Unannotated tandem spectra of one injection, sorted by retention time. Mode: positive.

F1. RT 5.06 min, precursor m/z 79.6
# m/z|Height %
47.8|7
49.8|11
61.8|11
63.7|8
64.7|100
79.6|5
79.6|35

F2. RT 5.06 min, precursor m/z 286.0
# m/z|Height %
70.7|100
86.6|12
183.0|20

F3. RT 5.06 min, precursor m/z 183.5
# m/z|Height %
56.8|11
57.8|7
69.7|9
70.7|35
81.6|14
82.6|6
83.6|58
86.6|18
93.5|34
110.4|100

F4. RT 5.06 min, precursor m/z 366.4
# m/z|Height %
70.7|13
83.6|11
86.6|20
93.5|13
110.4|100
166.0|75
222.9|27
233.9|27
250.9|34
252.9|12

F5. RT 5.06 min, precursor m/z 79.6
# m/z|Height %
47.8|6
49.8|6
61.8|13
63.7|7
64.7|100
79.6|49

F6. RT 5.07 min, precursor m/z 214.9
# m/z|Height %
55.8|23
57.8|10
70.7|31
72.7|92
85.5|10
86.6|9
102.4|18
116.3|100
136.2|8
198.9|15

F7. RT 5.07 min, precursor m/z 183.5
# m/z|Height %
56.8|20
66.7|12
69.7|9
70.7|51
82.6|19
83.6|83
86.6|14
93.5|78
110.4|100
111.4|10

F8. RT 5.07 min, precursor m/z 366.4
# m/z|Height %
70.7|12
83.6|10
86.6|32
110.4|100
166.0|59
178.0|14
222.9|30
233.9|28
250.9|65
252.9|10

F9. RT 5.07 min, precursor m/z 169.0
# m/z|Height %
70.7|100
72.7|27
96.5|8
98.5|15
141.2|7
169.0|76

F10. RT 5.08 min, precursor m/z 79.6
# m/z|Height %
47.8|4
49.8|5
61.8|11
62.8|9
63.7|7
64.7|100
79.6|37

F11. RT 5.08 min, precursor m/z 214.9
# m/z|Height %
55.8|24
70.7|79
72.7|100
73.7|9
84.6|9
85.1|10
86.6|30
116.3|47
129.3|8
149.1|10

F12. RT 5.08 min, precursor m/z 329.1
# m/z|Height %
56.8|14
70.7|100
72.7|24
86.6|42
87.6|20
99.4|25
110.4|17
136.2|71
224.9|18
294.9|21

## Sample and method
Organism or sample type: Pseudomonas aeruginosa
Acquired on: timsTOF Pro
Preparation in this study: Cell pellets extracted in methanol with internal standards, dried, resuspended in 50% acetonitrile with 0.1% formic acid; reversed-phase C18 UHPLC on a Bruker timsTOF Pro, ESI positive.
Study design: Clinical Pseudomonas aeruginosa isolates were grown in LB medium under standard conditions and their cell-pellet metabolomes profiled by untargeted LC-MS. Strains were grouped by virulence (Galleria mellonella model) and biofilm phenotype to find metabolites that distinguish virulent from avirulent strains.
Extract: methanol
Method: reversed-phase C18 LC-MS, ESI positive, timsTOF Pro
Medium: LB medium
Material: bacterial cell pellet
Time: grown to OD600 about 2
Strain: isolate MHH16050
Title: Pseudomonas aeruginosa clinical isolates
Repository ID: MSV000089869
